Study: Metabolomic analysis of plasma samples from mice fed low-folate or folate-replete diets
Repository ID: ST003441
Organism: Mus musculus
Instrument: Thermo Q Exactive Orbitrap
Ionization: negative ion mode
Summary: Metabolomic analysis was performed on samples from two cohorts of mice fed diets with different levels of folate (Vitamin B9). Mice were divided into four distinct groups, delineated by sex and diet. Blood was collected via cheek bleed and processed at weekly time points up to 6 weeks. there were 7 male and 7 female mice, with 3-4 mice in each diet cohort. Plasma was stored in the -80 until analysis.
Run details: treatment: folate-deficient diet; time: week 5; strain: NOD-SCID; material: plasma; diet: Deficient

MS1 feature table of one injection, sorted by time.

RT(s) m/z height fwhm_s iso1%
1093 779.735 6.9e4 9 -
1093 186.979 6.1e4 12 -
1093 580.851 5.3e4 8 -
1093 648.770 5.1e4 7 -
1093 474.886 4.5e4 11 -
1093 458.834 4.3e4 17 -
1094 522.807 3.1e5 12 -
1094 408.856 2.3e5 12 22
1094 734.739 1.6e5 9 -
1094 620.787 9.1e4 9 -
1094 408.914 7.9e4 11 -
1094 277.930 7.4e4 11 -
1094 328.889 7.0e4 12 -
1094 787.722 6.5e4 7 -
1094 792.783 5.4e4 8 -
1094 668.766 4.4e4 13 -
1094 701.753 3.8e4 7 -
1094 807.718 3.7e4 6 -
1095 302.949 1.9e5 11 -
1095 236.977 1.1e5 11 -
1095 284.899 8.3e4 13 -
1095 567.803 7.3e4 11 -
1095 206.047 6.3e4 21 -
1095 681.757 5.5e4 8 -
1095 383.857 5.4e4 7 -
1095 595.786 4.0e4 7 -
1096 125.005 2.3e5 14 -
1096 145.986 1.9e5 12 -
1096 262.957 1.3e5 12 -
1096 363.860 1.0e5 6 -
1096 288.896 9.9e4 12 -
1096 578.775 9.6e4 11 -
1096 856.680 8.7e4 9 -
1096 333.896 6.1e4 11 -
1096 399.868 5.9e4 9 -
1096 81.015 5.5e4 18 -
1096 469.825 5.0e4 9 -
1096 461.838 4.8e4 14 -
1096 195.984 4.7e4 11 -
1096 172.966 4.7e4 15 -
1096 754.736 4.6e4 7 -
1096 656.756 4.2e4 9 -
1096 742.725 3.9e4 5 -
1096 439.861 3.7e4 7 -
1096 762.723 3.7e4 6 -
1096 636.760 3.7e4 9 -
1096 803.696 3.5e4 5 -
1097 472.809 3.0e5 13 -
1097 196.985 2.7e5 14 -
1097 131.013 2.5e5 15 -
1097 106.994 2.0e5 15 -
1097 644.748 1.1e5 9 -
1097 750.715 9.7e4 8 -
1097 418.841 6.4e4 21 -
1097 872.653 6.1e4 8 -
1097 697.730 5.3e4 7 -
1097 130.012 4.2e4 15 -
1097 583.778 4.2e4 7 -
1097 962.644 4.0e4 11 -
1097 402.867 3.6e4 13 -
1097 709.740 3.6e4 6 -
1097 371.848 3.6e4 6 -
1097 684.742 3.5e4 9 -
1098 432.817 4.9e5 14 7
1098 538.781 1.9e5 13 -
1098 312.876 1.6e5 18 -
1098 227.932 1.2e5 14 -
1098 180.933 1.1e5 19 -
1098 424.830 9.5e4 9 -
1098 766.688 8.4e4 11 -
1098 477.812 6.4e4 8 -
1098 184.930 6.2e4 17 -
1098 293.904 6.2e4 17 -
1098 485.799 5.5e4 16 42
1098 202.941 4.8e4 15 -
1098 888.626 4.0e4 13 -
1098 700.715 3.9e4 17 -
1098 205.950 3.6e4 14 -
1100 246.904 2.4e5 20 -
1100 488.783 1.9e5 28 -
1100 230.931 1.1e5 14 -
1100 368.843 1.1e5 17 -
1100 660.722 9.5e4 17 -
1100 158.951 7.2e4 18 -
1100 309.878 6.7e4 13 -
1100 591.764 6.3e4 7 -
1100 296.902 6.1e4 13 -
1100 474.807 5.1e4 18 -
1100 493.786 4.7e4 20 -
1100 349.870 4.3e4 14 -
1100 716.688 3.7e4 13 -
1100 142.977 3.7e4 14 -
1100 540.779 3.6e4 24 -
1101 382.819 4.6e5 17 -
1101 304.870 9.5e4 14 -
1101 164.959 8.0e4 15 -
1101 594.749 8.0e4 18 -
1101 161.960 7.5e4 13 -
1101 782.662 6.6e4 19 -
1101 501.773 4.2e4 20 -
1101 344.863 3.9e4 10 -
1101 440.804 3.5e4 28 -
1101 599.751 3.5e4 12 -
1102 554.756 1.5e5 26 -
1102 504.757 1.5e5 25 -
1102 570.730 1.2e5 25 -
1102 384.817 1.0e5 17 -
1102 238.898 6.0e4 14 -
1102 572.728 4.4e4 19 -
1102 198.963 3.5e4 6 -
1103 118.958 4.4e5 10 -
1103 448.791 3.4e5 20 9
1103 194.909 2.7e5 13 -
1103 328.850 1.6e5 15 -
1103 243.906 7.5e4 14 -
1103 490.781 4.8e4 30 -
1103 336.895 3.9e4 14 -
1103 196.907 3.7e4 14 -
1103 327.856 3.7e4 15 -
1104 398.793 2.4e5 18 -
1104 464.765 2.3e5 19 -
1104 278.852 2.0e5 14 -
1104 172.926 1.3e5 16 -
1104 125.900 1.1e5 48 -
1104 676.697 6.8e4 24 -
1104 610.724 6.3e4 24 -
1104 506.755 6.2e4 18 -
1104 118.964 5.6e4 17 -
1104 224.923 5.2e4 18 -
1104 814.610 4.7e4 20 44
1104 482.736 4.7e4 19 -
1104 615.727 4.0e4 5 -
1104 218.915 3.9e4 11 -
1104 254.872 3.7e4 10 -
1104 325.852 3.6e4 13 -
1104 920.574 3.5e4 16 -
1106 222.924 4.5e5 17 -
1106 358.800 3.3e5 14 -
1106 143.108 3.1e5 7 -
1106 292.828 2.4e5 13 -
1106 216.916 1.9e5 16 -
1106 74.968 1.6e5 19 -
1106 156.914 1.5e5 13 -
1106 520.731 1.1e5 14 -
1106 97.984 9.4e4 18 -
1106 320.844 9.3e4 14 -
1106 798.636 7.2e4 14 -
1106 602.678 5.1e4 14 -
1106 141.974 5.1e4 17 -
1106 556.755 4.4e4 24 -
1106 708.645 4.0e4 17 -
1106 98.949 3.6e4 16 -
1107 480.739 1.3e5 17 -
1107 360.798 9.5e4 14 -
1107 336.818 7.0e4 12 -
1107 117.963 6.8e4 19 -
1107 466.763 6.5e4 20 -
1107 294.826 6.2e4 14 -
1107 416.765 4.4e4 14 -
1107 116.964 3.9e4 12 -
1108 414.767 1.1e5 12 -
1108 374.774 8.7e4 12 -
1108 400.791 8.5e4 17 -
1108 496.712 4.6e4 17 -
1108 522.729 4.3e4 17 -
1108 626.698 4.2e4 16 -
1108 116.956 4.0e4 10 -
1108 536.705 3.7e4 13 -
1108 604.676 3.5e4 11 -
1109 123.902 2.5e5 29 -
1109 692.671 5.7e4 18 -
1109 154.063 4.7e4 52 -
1110 118.958 4.1e5 10 -
1110 586.704 8.2e4 20 -
1110 116.963 3.6e4 12 -
1137 143.108 2.9e5 12 -
1137 114.936 3.7e4 6 -
1138 156.909 1.3e5 44 -
1142 123.902 1.8e5 13 -
1142 160.910 4.3e4 42 -
1144 158.909 4.6e4 36 -
1145 125.900 6.9e4 7 -
1147 143.108 3.0e5 10 -
1150 123.902 1.7e5 7 -
1150 125.900 5.9e4 7 -
1154 114.936 3.6e4 15 -
1160 94.993 2.9e5 7 -
1162 143.108 3.0e5 21 -
1162 125.900 6.2e4 14 17
1171 123.902 1.7e5 15 -
1172 94.993 3.1e5 15 -
1172 125.900 5.5e4 6 -
1174 114.936 3.7e4 11 -
1180 94.993 3.1e5 8 -
1180 143.108 2.9e5 18 -
1190 94.993 3.4e5 7 -
1193 114.936 3.5e4 8 -
